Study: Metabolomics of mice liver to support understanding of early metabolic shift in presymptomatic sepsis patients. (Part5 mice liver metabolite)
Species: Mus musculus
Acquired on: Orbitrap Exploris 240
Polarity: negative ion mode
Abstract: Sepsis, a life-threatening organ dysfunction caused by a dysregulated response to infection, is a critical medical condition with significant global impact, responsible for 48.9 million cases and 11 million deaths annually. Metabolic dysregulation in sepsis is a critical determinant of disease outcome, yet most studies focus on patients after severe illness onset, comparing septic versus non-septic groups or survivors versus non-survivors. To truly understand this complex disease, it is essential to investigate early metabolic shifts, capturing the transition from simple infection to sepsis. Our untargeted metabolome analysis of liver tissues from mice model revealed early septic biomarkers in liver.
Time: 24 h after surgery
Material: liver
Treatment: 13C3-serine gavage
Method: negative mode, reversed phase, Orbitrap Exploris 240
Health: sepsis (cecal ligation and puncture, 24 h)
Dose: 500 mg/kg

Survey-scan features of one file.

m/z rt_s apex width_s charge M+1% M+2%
320.886 2 2.0e5 12 - - -
349.829 3 8.5e4 9 - - -
347.832 4 8.9e4 10 - - -
203.886 6 1.1e5 9 - - -
209.834 6 7.9e4 10 - - -
201.889 7 1.7e5 11 - - -
163.847 7 1.2e5 9 - - -
161.850 7 1.1e5 10 - - -
197.808 7 5.2e4 6 - - -
165.844 7 4.1e4 7 - - -
219.863 7 9.7e4 10 - - -
159.897 7 5.6e4 9 - - -
169.925 8 1.1e5 12 - - -
129.867 8 1.0e5 12 - - -
334.880 9 5.6e4 13 - - -
150.983 9 1.0e5 21 - - -
93.909 9 3.7e4 9 - - -
646.686 9 3.7e4 52 - - -
131.952 11 5.8e4 14 - - -
656.715 11 2.4e5 12 - - -
143.935 11 1.6e5 61 - - -
188.942 11 6.3e4 15 - - -
185.884 11 4.0e4 14 - - -
525.808 11 4.0e4 11 - - -
348.859 12 2.2e5 43 - - -
496.790 12 5.8e4 53 1 32 -
108.989 12 4.5e4 18 - - -
339.838 12 3.6e4 32 - - -
511.793 13 2.1e5 12 1 27 -
274.859 13 8.8e4 52 - - -
147.939 13 5.2e4 17 - - -
123.911 13 3.7e4 12 - - -
533.775 13 3.7e4 10 - - -
465.787 13 2.0e5 11 1 39 -
144.943 13 1.5e5 18 - - -
554.720 13 8.7e4 10 1 21 56
453.786 13 8.7e4 44 - - -
232.931 13 8.5e4 13 - - -
328.827 13 7.0e4 11 - - -
207.919 13 6.6e4 15 - - -
484.789 13 6.2e4 14 - - -
654.720 13 5.4e4 13 1 37 -
161.885 13 5.3e4 16 - - -
263.866 13 5.0e4 51 - - -
203.906 13 4.6e4 12 - - -
316.870 13 4.5e4 10 - - -
492.794 13 4.0e4 10 - - -
509.797 13 3.8e4 10 - - -
566.720 13 3.8e4 8 1 47 -
201.932 13 3.5e4 10 - - -
209.927 13 3.5e4 31 - - -
100.905 14 1.5e5 11 - - -
494.790 14 1.4e5 13 1 28 -
482.790 14 1.2e5 11 - - -
182.897 14 1.1e5 18 - - -
102.934 14 1.1e5 45 - - -
349.868 14 9.8e4 11 - - -
362.875 14 9.2e4 26 1 24 -
611.718 14 9.0e4 8 1 29 27
138.907 14 8.8e4 14 - - -
188.933 14 8.7e4 10 - - -
416.797 14 8.6e4 27 - - -
334.864 14 8.5e4 9 - - -
121.913 14 7.8e4 13 - - -
163.929 14 7.4e4 6 - - -
262.858 14 6.8e4 8 - - -
657.717 14 6.7e4 10 - - -
184.957 14 6.7e4 19 - - -
92.920 14 6.6e4 13 - - -
335.862 14 5.8e4 13 - - -
270.866 14 5.0e4 21 - - -
316.801 14 5.0e4 16 - - -
420.790 14 4.9e4 6 - - -
500.785 14 4.7e4 12 - - -
321.872 14 4.5e4 12 - - -
172.938 14 4.5e4 29 - - -
292.869 14 4.0e4 10 - - -
349.837 14 3.8e4 8 - - -
599.717 14 3.5e4 16 - - -
307.856 15 2.3e5 52 - - -
344.866 15 2.2e5 26 1 14 26
136.910 15 2.2e5 15 - - -
326.830 15 2.0e5 12 - - -
308.864 15 1.7e5 10 - - -
128.878 15 9.4e4 21 - - -
330.887 15 8.7e4 12 - - -
298.835 15 7.2e4 11 - - -
189.932 15 6.5e4 16 - - -
408.789 15 6.3e4 8 - - -
498.785 15 6.3e4 52 - - -
100.904 15 6.2e4 11 - - -
100.953 15 5.5e4 18 - - -
476.818 15 4.2e4 9 - - -
340.855 15 4.2e4 14 - - -
343.870 15 3.9e4 15 - - -
447.815 15 3.6e4 16 - - -
280.869 15 5.1e4 11 - - -
252.830 15 4.8e4 11 - - -
104.929 15 4.6e4 48 - - -
142.897 15 4.6e4 8 - - -
342.871 15 4.2e4 13 - - -
461.795 16 1.2e5 42 - - -
172.868 16 1.0e5 30 - - -
138.860 16 8.0e4 23 - - -
159.887 16 7.0e4 21 - - -
198.803 16 3.6e4 13 - - -
193.877 17 4.0e4 21 - - -
562.728 17 4.0e4 25 - - -
180.879 18 3.6e4 17 - - -
212.882 18 5.3e4 28 - - -
142.947 18 5.0e4 34 - - -
234.761 19 1.5e5 18 - - -
159.869 19 1.3e5 27 - - -
230.766 19 1.2e5 16 - - -
178.880 19 8.8e4 24 - - -
153.900 19 6.4e4 13 - - -
236.759 19 5.5e4 18 - - -
255.770 19 5.4e4 12 - - -
334.838 20 1.3e5 29 - - -
197.940 20 1.0e5 45 - - -
210.884 20 7.2e4 22 - - -
253.773 20 3.5e4 11 - - -
200.933 21 8.6e4 49 - - -
117.936 21 4.6e4 23 - - -
199.936 22 7.1e4 37 - - -
196.941 23 1.1e5 51 - - -
168.946 25 3.7e4 36 - - -
336.836 28 4.6e4 33 - - -
154.947 30 1.6e5 52 - - -
315.864 31 1.1e5 39 - - -
188.908 33 3.9e4 22 - - -
116.928 37 2.0e5 14 - - -
463.794 37 1.1e5 51 - - -
155.910 37 6.5e4 43 - - -
195.907 39 4.2e4 34 - - -
116.928 41 2.0e5 7 - - -
145.941 43 5.8e4 24 - - -
125.899 44 5.5e4 40 - - -
153.913 45 1.9e5 43 - - -
123.902 45 1.6e5 44 - - -
143.884 45 9.0e4 36 - - -
136.902 45 4.7e4 46 - - -
455.786 45 3.9e4 50 - - -
257.819 49 4.7e4 30 - - -
151.897 51 4.1e4 43 - - -
129.936 52 2.4e5 4 - - -
116.928 52 2.4e5 12 - - -
199.899 52 2.2e5 44 - - -
163.847 52 2.1e5 30 - - -
187.874 52 2.1e5 37 - - -
161.850 52 2.0e5 27 - - -
219.863 52 2.0e5 30 - - -
209.834 52 1.7e5 30 - - -
133.907 52 1.5e5 43 - - -
189.871 52 1.5e5 37 - - -
238.875 52 1.5e5 30 - - -
129.867 52 1.5e5 33 - - -
223.902 52 1.3e5 35 - - -
213.873 52 1.3e5 30 - - -
123.878 52 1.1e5 29 - - -
173.926 52 1.0e5 4 - - -
91.912 52 9.9e4 44 - - -
169.907 52 9.6e4 43 - - -
148.879 52 9.5e4 30 - - -
265.890 52 9.4e4 16 - - -
248.904 52 9.3e4 40 - - -
293.885 52 9.0e4 20 - - -
85.947 52 8.2e4 4 - - -
275.919 52 8.0e4 28 - - -
228.846 52 7.6e4 17 - - -
145.881 52 7.5e4 32 - - -
352.853 52 7.2e4 52 - - -
242.888 52 7.1e4 29 - - -
165.844 52 7.0e4 22 - - -
210.880 52 6.7e4 5 - - -
141.913 52 6.6e4 33 - - -
283.856 52 5.8e4 12 - - -
195.811 52 5.6e4 26 - - -
240.872 52 5.3e4 17 - - -
157.863 52 5.1e4 22 - - -
119.908 52 5.0e4 3 - - -
171.879 52 4.8e4 27 - - -
230.843 52 4.4e4 27 - - -
159.860 52 3.7e4 14 - - -
158.908 53 5.7e4 43 - - -
255.822 53 4.9e4 30 - - -
309.856 53 4.2e4 35 - - -
197.808 54 6.2e4 29 - - -
199.805 54 3.9e4 23 - - -
246.965 55 4.6e4 17 - - -
149.887 55 4.4e4 6 - - -
215.926 55 4.0e4 7 - - -
162.839 55 2.4e5 6 - - -
160.842 55 2.3e5 6 - - -
126.881 55 1.7e5 6 - - -
170.871 55 1.7e5 7 - - -
334.838 55 1.3e5 6 1 18 -
128.878 55 1.0e5 6 - - -
187.861 55 8.7e4 6 - - -
326.830 55 8.6e4 7 - - -
